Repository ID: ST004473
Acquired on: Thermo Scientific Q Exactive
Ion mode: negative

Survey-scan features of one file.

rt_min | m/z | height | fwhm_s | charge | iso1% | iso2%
2.19 | 428.318 | 3.4e5 | 4 | - | - | -
2.19 | 339.182 | 3.4e5 | 8 | - | - | -
2.19 | 794.506 | 3.1e5 | 5 | - | - | -
2.19 | 279.160 | 2.4e5 | 6 | - | - | -
2.19 | 819.516 | 2.3e5 | 5 | - | - | -
2.19 | 429.322 | 2.1e5 | 3 | - | - | -
2.19 | 309.135 | 1.9e5 | 7 | - | - | -
2.20 | 440.318 | 6.1e5 | 5 | - | - | -
2.20 | 285.062 | 5.1e5 | 11 | - | - | -
2.20 | 465.431 | 4.5e5 | 6 | - | - | -
2.21 | 818.506 | 3.0e5 | 6 | - | - | -
2.21 | 381.374 | 2.3e5 | 4 | - | - | -
2.21 | 291.161 | 1.9e5 | 3 | - | - | -
2.22 | 416.317 | 9.9e5 | 5 | - | - | -
2.22 | 426.302 | 6.8e5 | 5 | - | - | -
2.22 | 137.024 | 6.4e5 | 6 | - | - | -
2.22 | 473.165 | 6.0e5 | 5 | - | - | -
2.22 | 793.503 | 5.8e5 | 6 | - | - | -
2.22 | 455.338 | 4.1e5 | 6 | - | - | -
2.22 | 797.534 | 3.5e5 | 6 | - | - | -
2.22 | 767.487 | 3.4e5 | 5 | - | - | -
2.22 | 414.305 | 3.1e5 | 4 | - | - | -
2.22 | 493.426 | 2.6e5 | 3 | - | - | -
2.22 | 511.437 | 2.1e5 | 3 | - | - | -
2.22 | 592.226 | 1.9e5 | 2 | - | - | -
2.22 | 497.422 | 1.9e5 | 1 | - | - | -
2.22 | 271.228 | 7.6e5 | 6 | 1 | 19 | -
2.22 | 181.087 | 7.2e5 | 6 | - | - | -
2.22 | 743.488 | 5.0e5 | 5 | 1 | 64 | -
2.22 | 437.400 | 3.8e5 | 5 | - | - | -
2.22 | 479.411 | 3.7e5 | 6 | - | - | -
2.22 | 339.217 | 3.2e5 | 6 | - | - | -
2.22 | 307.119 | 3.1e5 | 7 | - | - | -
2.22 | 387.275 | 2.9e5 | 4 | - | - | -
2.22 | 397.151 | 2.1e5 | 5 | - | - | -
2.22 | 211.061 | 2.0e5 | 5 | - | - | -
2.23 | 402.302 | 8.4e5 | 5 | - | - | -
2.23 | 795.518 | 4.4e5 | 6 | 1 | 59 | -
2.23 | 465.395 | 3.7e5 | 4 | - | - | -
2.23 | 285.135 | 3.0e5 | 5 | - | - | -
2.23 | 535.437 | 2.7e5 | 4 | - | - | -
2.23 | 551.468 | 2.6e5 | 5 | - | - | -
2.23 | 443.302 | 2.2e5 | 3 | - | - | -
2.23 | 553.448 | 1.9e5 | 3 | - | - | -
2.23 | 693.584 | 1.9e5 | 2 | - | - | -
2.23 | 295.610 | 1.6e6 | 6 | 2 | 41 | -
2.23 | 353.343 | 1.5e6 | 6 | 1 | 28 | -
2.23 | 399.276 | 1.2e6 | 6 | - | - | -
2.23 | 394.333 | 9.7e5 | 6 | 1 | 21 | -
2.23 | 359.296 | 9.7e5 | 5 | - | - | -
2.23 | 361.312 | 3.6e5 | 3 | - | - | -
2.23 | 299.151 | 3.3e5 | 5 | - | - | -
2.23 | 507.406 | 3.1e5 | 4 | - | - | -
2.23 | 510.425 | 2.9e5 | 4 | - | - | -
2.23 | 283.120 | 2.9e5 | 4 | - | - | -
2.23 | 324.115 | 2.8e5 | 4 | - | - | -
2.23 | 379.358 | 2.7e5 | 2 | - | - | -
2.23 | 269.132 | 2.6e5 | 7 | - | - | -
2.23 | 497.385 | 2.2e5 | 4 | - | - | -
2.23 | 425.365 | 2.1e5 | 4 | - | - | -
2.23 | 424.224 | 2.0e5 | 3 | - | - | -
2.23 | 397.224 | 2.0e5 | 4 | - | - | -
2.24 | 277.145 | 9.7e5 | 5 | 1 | 20 | -
2.24 | 356.268 | 7.4e5 | 5 | - | - | -
2.24 | 342.237 | 2.6e5 | 5 | - | - | -
2.24 | 457.317 | 2.0e5 | 3 | - | - | -
2.24 | 438.367 | 2.0e5 | 4 | - | - | -
2.24 | 215.165 | 1.2e6 | 5 | - | - | -
2.24 | 382.332 | 9.2e5 | 4 | 1 | 38 | -
2.24 | 327.004 | 8.2e5 | 2 | - | - | -
2.24 | 495.406 | 3.0e5 | 4 | - | - | -
2.24 | 359.207 | 2.8e5 | 6 | - | - | -
2.24 | 449.363 | 2.3e5 | 3 | - | - | -
2.24 | 369.228 | 2.2e5 | 6 | - | - | -
2.24 | 273.079 | 1.9e5 | 11 | - | - | -
2.25 | 395.353 | 1.1e6 | 5 | - | - | -
2.25 | 392.317 | 1.1e6 | 5 | 1 | 30 | -
2.25 | 325.312 | 9.7e5 | 5 | 1 | 22 | -
2.25 | 229.181 | 9.7e5 | 9 | - | - | -
2.25 | 423.221 | 8.1e5 | 4 | - | - | -
2.25 | 657.487 | 7.5e5 | 4 | 1 | 49 | -
2.25 | 745.502 | 5.9e5 | 4 | 1 | 41 | -
2.25 | 325.217 | 5.6e5 | 6 | - | - | -
2.25 | 493.390 | 4.5e5 | 5 | - | - | -
2.25 | 659.505 | 4.2e5 | 3 | - | - | -
2.25 | 268.092 | 3.3e5 | 4 | - | - | -
2.25 | 481.426 | 3.0e5 | 3 | - | - | -
2.25 | 403.305 | 2.7e5 | 3 | - | - | -
2.25 | 245.067 | 2.5e5 | 5 | - | - | -
2.25 | 225.077 | 2.2e5 | 5 | - | - | -
2.25 | 380.317 | 2.2e5 | 2 | - | - | -
2.25 | 201.113 | 2.1e5 | 2 | - | - | -
2.25 | 654.303 | 2.1e5 | 5 | - | - | -
2.25 | 479.338 | 2.0e5 | 4 | - | - | -
2.25 | 287.078 | 1.9e5 | 7 | - | - | -
2.25 | 357.280 | 1.5e6 | 5 | 1 | 30 | -
2.25 | 335.296 | 1.0e6 | 5 | - | - | -
2.25 | 772.519 | 8.3e5 | 5 | - | - | -
2.25 | 327.463 | 8.2e5 | 4 | - | - | -
2.25 | 509.421 | 6.9e5 | 5 | - | - | -
